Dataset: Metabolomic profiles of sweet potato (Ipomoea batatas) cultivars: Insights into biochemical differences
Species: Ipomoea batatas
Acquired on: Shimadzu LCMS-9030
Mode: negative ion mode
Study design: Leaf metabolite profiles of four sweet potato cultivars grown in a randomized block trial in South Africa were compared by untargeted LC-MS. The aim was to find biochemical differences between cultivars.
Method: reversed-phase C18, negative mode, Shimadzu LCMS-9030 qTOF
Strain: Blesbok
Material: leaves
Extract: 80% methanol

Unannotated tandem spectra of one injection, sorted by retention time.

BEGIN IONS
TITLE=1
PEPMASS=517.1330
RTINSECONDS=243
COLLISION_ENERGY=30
473.1460 13
431.1357 4
355.0935 4
354.0940 2
193.0599 5
192.0593 5
191.0562 12
181.0391 4
180.0383 6
179.0348 20
174.0483 3
173.0455 11
161.1064 3
161.0241 100
135.0450 9
133.0287 9
END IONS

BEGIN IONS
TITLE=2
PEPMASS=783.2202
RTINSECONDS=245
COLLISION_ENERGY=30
267.0906 100
END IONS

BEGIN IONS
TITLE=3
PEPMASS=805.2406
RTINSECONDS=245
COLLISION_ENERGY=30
289.2230 3
289.1115 100
289.0732 5
END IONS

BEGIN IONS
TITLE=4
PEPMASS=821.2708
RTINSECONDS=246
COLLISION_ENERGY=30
289.2168 5
289.1120 100
289.0718 4
END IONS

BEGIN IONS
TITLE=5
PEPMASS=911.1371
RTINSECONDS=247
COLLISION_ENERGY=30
395.1402 2
395.1209 3
395.0084 100
315.0519 78
289.1128 4
END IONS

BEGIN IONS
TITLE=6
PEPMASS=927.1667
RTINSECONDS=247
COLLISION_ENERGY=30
395.1430 2
395.0090 100
315.0509 92
314.9859 2
291.1041 3
289.1122 7
END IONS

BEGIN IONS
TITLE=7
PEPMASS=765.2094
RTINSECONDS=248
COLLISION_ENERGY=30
765.2087 16
523.2220 4
289.1111 11
267.0910 100
179.0345 3
END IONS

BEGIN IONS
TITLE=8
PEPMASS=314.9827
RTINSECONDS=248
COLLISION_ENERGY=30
300.0273 25
243.0280 8
165.0196 100
163.0025 14
151.0038 13
149.9971 14
121.0286 44
END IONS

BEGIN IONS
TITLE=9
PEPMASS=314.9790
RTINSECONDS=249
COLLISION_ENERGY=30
300.0274 19
287.0558 7
255.0276 8
228.0438 9
165.0186 100
151.0045 9
149.9949 14
149.0203 5
121.0300 32
END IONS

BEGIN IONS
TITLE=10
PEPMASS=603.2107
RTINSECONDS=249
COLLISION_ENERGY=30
585.1609 3
441.1786 41
441.1464 20
423.1327 10
361.1877 49
289.1144 3
267.1235 12
223.1335 22
191.0561 16
187.1339 5
179.0335 3
173.1220 4
173.0453 100
161.0233 4
155.0359 5
137.0239 3
END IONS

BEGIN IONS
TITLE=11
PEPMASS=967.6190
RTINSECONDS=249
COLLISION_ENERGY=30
289.2068 2
289.1115 100
END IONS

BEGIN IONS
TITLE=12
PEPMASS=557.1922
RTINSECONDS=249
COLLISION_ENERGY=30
557.1934 100
443.2796 3
315.0526 3
289.1131 5
282.2095 1
267.0878 2
256.9973 4
END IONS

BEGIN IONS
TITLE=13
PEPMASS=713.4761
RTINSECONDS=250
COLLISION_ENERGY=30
713.4755 100
677.4969 6
389.7783 1
289.1139 5
END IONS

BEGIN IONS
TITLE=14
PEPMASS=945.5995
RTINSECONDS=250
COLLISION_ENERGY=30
395.0064 5
315.0507 2
267.0906 100
END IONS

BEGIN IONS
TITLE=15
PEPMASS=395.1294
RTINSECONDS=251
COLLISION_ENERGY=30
315.1583 4
315.0514 69
300.0282 32
287.0559 6
272.0302 3
271.0245 12
256.0369 3
254.0224 3
243.0309 2
228.0430 4
207.0294 2
193.0140 14
165.1012 3
165.0191 100
121.0294 20
109.0289 2
END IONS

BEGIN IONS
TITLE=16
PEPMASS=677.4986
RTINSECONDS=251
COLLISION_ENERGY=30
677.5005 100
515.1235 10
451.3273 10
353.0886 19
343.1935 3
289.1126 9
228.8932 3
225.1609 11
END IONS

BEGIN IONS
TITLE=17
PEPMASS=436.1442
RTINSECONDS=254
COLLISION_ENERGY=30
164.0706 100
END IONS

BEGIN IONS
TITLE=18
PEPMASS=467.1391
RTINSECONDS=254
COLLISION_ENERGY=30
387.1827 7
343.1924 8
305.1069 100
289.1654 5
192.0402 3
162.0257 2
161.0241 8
135.0462 4
END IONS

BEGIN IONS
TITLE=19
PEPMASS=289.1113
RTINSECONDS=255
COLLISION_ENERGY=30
289.1112 100
201.0574 46
200.0464 31
187.0769 36
172.0531 53
END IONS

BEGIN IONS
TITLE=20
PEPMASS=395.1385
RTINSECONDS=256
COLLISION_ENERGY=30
395.1378 53
315.0513 61
300.0287 35
287.0566 7
272.0269 3
271.0247 11
269.0448 2
259.0652 2
256.0390 3
254.0229 4
241.0050 2
228.0402 3
227.0346 3
207.0298 2
198.9921 7
193.0141 14
165.0191 100
149.9949 4
138.9698 2
121.0304 17
END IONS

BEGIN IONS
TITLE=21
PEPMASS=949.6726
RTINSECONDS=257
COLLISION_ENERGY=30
949.6740 14
903.8605 3
903.8219 2
903.6678 100
END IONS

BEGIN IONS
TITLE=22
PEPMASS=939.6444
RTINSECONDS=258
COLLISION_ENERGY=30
939.6442 100
141.1427 1
END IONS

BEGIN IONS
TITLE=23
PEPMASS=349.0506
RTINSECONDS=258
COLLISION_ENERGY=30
262.0552 23
250.0557 22
247.0300 10
234.0236 100
221.0272 7
218.0269 11
216.0125 11
202.0341 15
201.9960 19
188.0176 12
174.0021 24
END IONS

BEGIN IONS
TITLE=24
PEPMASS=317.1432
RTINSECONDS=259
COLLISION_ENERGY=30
317.1431 100
END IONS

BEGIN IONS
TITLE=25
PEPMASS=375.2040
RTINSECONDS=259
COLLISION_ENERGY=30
375.2030 49
195.1382 100
END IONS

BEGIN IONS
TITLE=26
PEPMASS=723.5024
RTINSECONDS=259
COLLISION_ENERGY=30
678.0579 2
677.4987 100
END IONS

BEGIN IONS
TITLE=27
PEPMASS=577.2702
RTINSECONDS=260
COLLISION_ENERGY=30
577.2645 76
531.2807 23
179.0342 24
161.0237 100
149.0464 15
131.0353 22
END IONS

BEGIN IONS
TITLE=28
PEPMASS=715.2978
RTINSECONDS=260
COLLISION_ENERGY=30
715.2975 19
683.2734 100
651.2507 17
639.2854 43
607.2587 35
592.2322 28
560.2025 50
547.2348 19
546.1901 38
545.1873 13
516.2142 19
502.2010 16
285.1283 10
END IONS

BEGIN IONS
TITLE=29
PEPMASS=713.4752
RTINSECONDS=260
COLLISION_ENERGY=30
713.4748 100
680.3192 3
550.3308 5
337.0834 4
END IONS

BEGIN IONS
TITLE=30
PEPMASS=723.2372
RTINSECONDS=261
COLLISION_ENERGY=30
723.2350 74
706.8823 6
677.4984 100
643.2836 7
611.2571 18
601.1782 5
528.1456 21
END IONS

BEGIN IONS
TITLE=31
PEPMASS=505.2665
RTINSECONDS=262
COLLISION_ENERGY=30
223.1338 100
END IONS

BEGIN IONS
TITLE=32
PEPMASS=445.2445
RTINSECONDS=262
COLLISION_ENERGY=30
161.0246 100
END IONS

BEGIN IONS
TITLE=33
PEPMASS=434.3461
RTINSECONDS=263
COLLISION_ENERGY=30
416.2082 3
374.1987 4
356.1866 3
227.1284 5
225.1495 3
206.0820 38
164.1437 5
164.0713 100
147.0450 18
END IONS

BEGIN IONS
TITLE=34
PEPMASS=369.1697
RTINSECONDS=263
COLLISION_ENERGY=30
201.1498 100
155.1430 14
END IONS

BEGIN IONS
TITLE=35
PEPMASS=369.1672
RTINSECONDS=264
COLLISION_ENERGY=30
201.1496 100
183.1388 5
END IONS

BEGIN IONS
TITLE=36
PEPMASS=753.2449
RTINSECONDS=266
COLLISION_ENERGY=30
753.2457 100
673.2884 7
641.2654 13
630.1760 18
616.1619 60
565.2488 6
550.2222 15
518.1992 6
437.0073 3
END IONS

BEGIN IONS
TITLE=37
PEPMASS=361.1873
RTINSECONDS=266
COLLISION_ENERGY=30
338.1720 95
304.8950 100
END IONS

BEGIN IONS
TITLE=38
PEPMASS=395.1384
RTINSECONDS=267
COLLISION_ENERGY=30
395.1391 100
315.0510 29
271.0272 8
257.0018 6
241.0025 19
177.0387 8
165.0190 51
151.9778 19
150.9702 9
END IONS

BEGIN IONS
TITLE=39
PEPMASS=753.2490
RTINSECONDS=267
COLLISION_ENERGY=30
753.2464 100
721.2216 10
641.2648 9
630.1739 20
616.1609 77
609.2428 7
550.2206 14
518.2031 8
397.1365 6
END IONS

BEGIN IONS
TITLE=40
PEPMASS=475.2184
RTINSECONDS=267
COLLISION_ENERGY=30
114.0509 100
END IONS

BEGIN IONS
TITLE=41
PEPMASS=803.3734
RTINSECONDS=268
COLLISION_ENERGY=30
771.2921 56
357.1927 100
315.1812 78
END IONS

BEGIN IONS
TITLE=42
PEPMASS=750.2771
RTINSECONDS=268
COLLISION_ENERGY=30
750.2789 7
588.2463 100
414.1927 24
370.2022 12
206.0816 5
191.0561 16
173.0462 13
END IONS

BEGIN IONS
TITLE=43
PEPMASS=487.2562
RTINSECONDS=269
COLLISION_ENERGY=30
161.0236 100
END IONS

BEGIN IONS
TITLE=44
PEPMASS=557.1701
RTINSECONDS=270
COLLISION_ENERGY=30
477.2137 19
395.1391 100
161.0241 9
END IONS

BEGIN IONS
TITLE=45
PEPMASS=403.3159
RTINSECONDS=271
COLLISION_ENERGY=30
283.1342 100
END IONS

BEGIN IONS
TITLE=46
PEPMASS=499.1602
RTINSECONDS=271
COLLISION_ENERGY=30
315.1826 100
315.0592 31
END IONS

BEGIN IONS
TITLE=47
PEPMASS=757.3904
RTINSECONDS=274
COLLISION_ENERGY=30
757.3893 100
593.3191 12
516.6356 6
END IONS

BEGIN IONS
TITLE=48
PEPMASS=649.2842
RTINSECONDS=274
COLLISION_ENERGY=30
605.2905 100
605.1649 7
604.6048 4
563.2777 9
555.3884 3
162.0253 11
161.0228 28
135.0441 10
END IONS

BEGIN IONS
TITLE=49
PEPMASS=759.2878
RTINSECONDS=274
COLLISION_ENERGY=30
683.2722 100
607.2515 38
592.2308 96
560.2046 85
516.2156 33
END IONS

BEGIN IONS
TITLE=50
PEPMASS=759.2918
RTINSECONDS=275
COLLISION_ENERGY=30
683.2755 69
639.2806 35
607.2570 40
592.2314 100
560.2102 65
516.2168 40
END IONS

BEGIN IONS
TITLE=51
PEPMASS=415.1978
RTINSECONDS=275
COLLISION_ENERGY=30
335.2071 45
165.0741 100
164.0713 94
END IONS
